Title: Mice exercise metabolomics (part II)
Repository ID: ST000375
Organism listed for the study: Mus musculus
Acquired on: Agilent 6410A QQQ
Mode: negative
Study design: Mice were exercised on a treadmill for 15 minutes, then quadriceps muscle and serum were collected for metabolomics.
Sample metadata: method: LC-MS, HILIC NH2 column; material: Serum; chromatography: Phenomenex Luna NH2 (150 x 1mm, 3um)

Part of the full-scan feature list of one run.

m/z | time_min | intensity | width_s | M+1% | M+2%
805.987 | 24.30 | 4.8e3 | 151 | - | -
207.074 | 24.50 | 5.4e3 | 18 | - | -
232.928 | 24.52 | 1.9e4 | 34 | - | -
175.047 | 24.52 | 9.8e3 | 29 | - | -
210.935 | 24.55 | 5.3e3 | 20 | - | -
312.911 | 24.60 | 4.3e3 | 34 | - | -
288.913 | 24.62 | 5.1e3 | 43 | - | -
154.951 | 24.68 | 1.0e4 | 28 | - | -
286.915 | 24.70 | 1.1e4 | 28 | - | -
207.071 | 24.70 | 5.8e3 | 14 | 19 | -
232.932 | 24.80 | 2.0e4 | 11 | - | -
258.924 | 24.82 | 7.3e3 | 36 | - | -
210.933 | 24.85 | 5.6e3 | 9 | - | -
208.938 | 24.88 | 1.3e4 | 35 | - | -
172.962 | 24.93 | 2.0e4 | 35 | - | -
286.917 | 24.98 | 1.0e4 | 10 | - | -
208.938 | 25.10 | 1.3e4 | 5 | - | -
207.072 | 25.12 | 5.2e3 | 5 | - | -
232.928 | 25.15 | 1.9e4 | 5 | - | -
966.001 | 25.22 | 6.7e3 | 160 | - | -
336.901 | 25.23 | 7.1e3 | 52 | - | -
258.923 | 25.37 | 8.3e3 | 10 | - | -
175.047 | 25.43 | 1.0e4 | 39 | 13 | -
336.905 | 25.52 | 6.8e3 | 15 | - | -
208.937 | 25.53 | 1.3e4 | 23 | - | -
208.940 | 25.58 | 1.3e4 | 27 | - | -
207.075 | 25.58 | 6.0e3 | 17 | - | -
288.912 | 25.60 | 5.0e3 | 34 | - | -
154.951 | 25.65 | 1.2e4 | 50 | - | -
336.902 | 25.65 | 6.6e3 | 44 | - | -
312.909 | 25.65 | 4.8e3 | 12 | - | -
258.925 | 25.70 | 7.5e3 | 25 | - | -
172.961 | 25.75 | 2.1e4 | 39 | - | -
207.073 | 25.77 | 6.2e3 | 26 | - | -
312.912 | 25.88 | 4.7e3 | 50 | - | -
232.931 | 26.02 | 1.9e4 | 19 | - | -
288.913 | 26.07 | 5.0e3 | 36 | - | -
258.925 | 26.12 | 7.2e3 | 10 | - | -
172.962 | 26.20 | 2.1e4 | 28 | - | -
286.916 | 26.20 | 1.1e4 | 40 | - | -
175.047 | 26.28 | 1.0e4 | 31 | 13 | -
312.911 | 26.32 | 5.2e3 | 33 | - | -
175.052 | 26.48 | 1.0e4 | 9 | - | -
258.929 | 26.48 | 8.3e3 | 35 | - | -
312.917 | 26.48 | 4.6e3 | 9 | - | -
208.940 | 26.50 | 1.4e4 | 13 | 12 | 50
154.956 | 26.53 | 1.2e4 | 9 | - | -
336.908 | 26.53 | 6.8e3 | 9 | - | -
232.934 | 26.58 | 1.8e4 | 9 | 16 | -
207.074 | 26.63 | 7.0e3 | 4 | - | -
232.931 | 26.73 | 2.0e4 | 64 | - | -
154.955 | 26.75 | 1.2e4 | 22 | - | -
207.074 | 26.85 | 7.8e3 | 9 | - | -
207.077 | 26.92 | 9.1e3 | 22 | - | -
210.940 | 26.93 | 8.0e3 | 24 | - | -
288.915 | 27.08 | 6.5e3 | 60 | - | -
248.979 | 27.12 | 2.1e4 | 21 | - | -
208.940 | 27.20 | 1.8e4 | 64 | - | -
210.937 | 27.20 | 8.0e3 | 42 | - | -
286.918 | 27.25 | 1.2e4 | 64 | - | -
175.049 | 27.28 | 1.5e4 | 60 | - | -
247.048 | 27.32 | 7.0e3 | 62 | - | -
288.919 | 27.38 | 5.8e3 | 10 | - | -
175.047 | 27.70 | 1.5e4 | 5 | - | -
172.962 | 27.70 | 1.1e4 | 5 | - | -
247.045 | 27.72 | 7.1e3 | 5 | - | -
175.048 | 27.82 | 1.6e4 | 11 | - | -
208.939 | 27.83 | 1.5e4 | 11 | - | -
172.962 | 27.83 | 1.1e4 | 27 | - | -
286.916 | 27.83 | 1.0e4 | 10 | 15 | -
232.929 | 27.85 | 1.7e4 | 11 | - | -
288.913 | 27.92 | 5.0e3 | 27 | - | -
207.074 | 27.95 | 9.9e3 | 11 | - | -
210.936 | 27.95 | 6.9e3 | 11 | - | -
286.916 | 28.08 | 9.5e3 | 52 | - | -
154.953 | 28.08 | 5.2e3 | 7 | - | -
210.936 | 28.25 | 6.4e3 | 21 | - | -
286.919 | 28.27 | 9.0e3 | 11 | - | -
255.237 | 28.28 | 5.8e3 | 54 | - | -
172.962 | 28.30 | 9.9e3 | 27 | - | -
288.913 | 28.32 | 4.4e3 | 99 | - | -
207.073 | 28.50 | 1.0e4 | 40 | - | -
175.047 | 28.52 | 1.7e4 | 40 | - | -
247.045 | 28.52 | 8.1e3 | 51 | 16 | -
255.239 | 28.68 | 5.6e3 | 8 | - | -
172.961 | 28.77 | 8.1e3 | 101 | - | -
210.935 | 28.80 | 5.9e3 | 95 | - | -
175.046 | 28.87 | 1.7e4 | 7 | 12 | -
255.237 | 28.87 | 5.3e3 | 8 | - | -
208.943 | 28.97 | 1.2e4 | 7 | - | -
286.920 | 28.97 | 7.5e3 | 7 | - | -
175.049 | 28.98 | 1.6e4 | 20 | 16 | 6
232.929 | 29.10 | 1.1e4 | 28 | - | -
286.915 | 29.17 | 7.8e3 | 81 | 14 | -
255.237 | 29.22 | 5.9e3 | 37 | - | -
175.047 | 29.32 | 1.7e4 | 28 | - | -
232.927 | 29.55 | 1.1e4 | 42 | - | -
154.950 | 29.55 | 4.3e3 | 54 | 12 | -
175.046 | 29.67 | 1.8e4 | 54 | 13 | -
208.937 | 29.73 | 1.1e4 | 54 | - | -
248.980 | 29.80 | 5.3e3 | 7 | - | -
255.235 | 29.92 | 6.1e3 | 31 | 20 | -
248.976 | 29.92 | 6.0e3 | 89 | - | -
247.044 | 30.00 | 9.6e3 | 69 | - | -
247.044 | 30.18 | 9.6e3 | 13 | 19 | -
207.072 | 30.23 | 1.1e4 | 11 | - | -
255.236 | 30.25 | 5.6e3 | 13 | 26 | -
232.928 | 30.32 | 9.8e3 | 13 | - | -
980.017 | 30.35 | 6.5e4 | 357 | 23 | -
955.972 | 30.35 | 3.9e4 | 138 | - | -
248.974 | 30.35 | 6.1e3 | 8 | - | -
805.986 | 30.37 | 8.5e3 | 21 | - | -
119.035 | 30.37 | 5.3e3 | 37 | - | -
175.060 | 30.43 | 1.7e4 | 4 | 13 | -
208.951 | 30.43 | 1.1e4 | 4 | - | -
247.058 | 30.43 | 9.3e3 | 4 | - | -
249.054 | 30.43 | 4.2e3 | 4 | - | -
172.974 | 30.45 | 6.9e3 | 4 | - | -
172.961 | 30.67 | 6.4e3 | 33 | - | -
247.047 | 30.70 | 9.6e3 | 9 | - | -
175.047 | 30.75 | 1.8e4 | 25 | - | -
208.938 | 30.75 | 1.1e4 | 32 | - | -
210.936 | 30.78 | 4.9e3 | 34 | - | -
207.074 | 30.80 | 1.2e4 | 30 | - | -
247.046 | 30.88 | 9.7e3 | 9 | - | -
247.043 | 30.90 | 1.0e4 | 21 | - | -
232.930 | 30.97 | 8.9e3 | 7 | - | -
255.236 | 31.02 | 6.3e3 | 35 | - | -
249.040 | 31.07 | 4.6e3 | 33 | - | -
210.934 | 31.37 | 5.2e3 | 203 | - | -
208.937 | 31.68 | 1.1e4 | 76 | - | -
172.961 | 31.93 | 5.9e3 | 174 | - | -
247.044 | 32.07 | 1.1e4 | 71 | 15 | -
207.075 | 32.43 | 1.2e4 | 8 | - | -
172.963 | 32.48 | 5.5e3 | 13 | 13 | 19
247.046 | 32.52 | 1.2e4 | 15 | - | -
249.039 | 33.93 | 5.5e3 | 168 | - | -
172.960 | 34.21 | 4.8e3 | 30 | - | -
249.038 | 34.35 | 5.3e3 | 15 | - | -
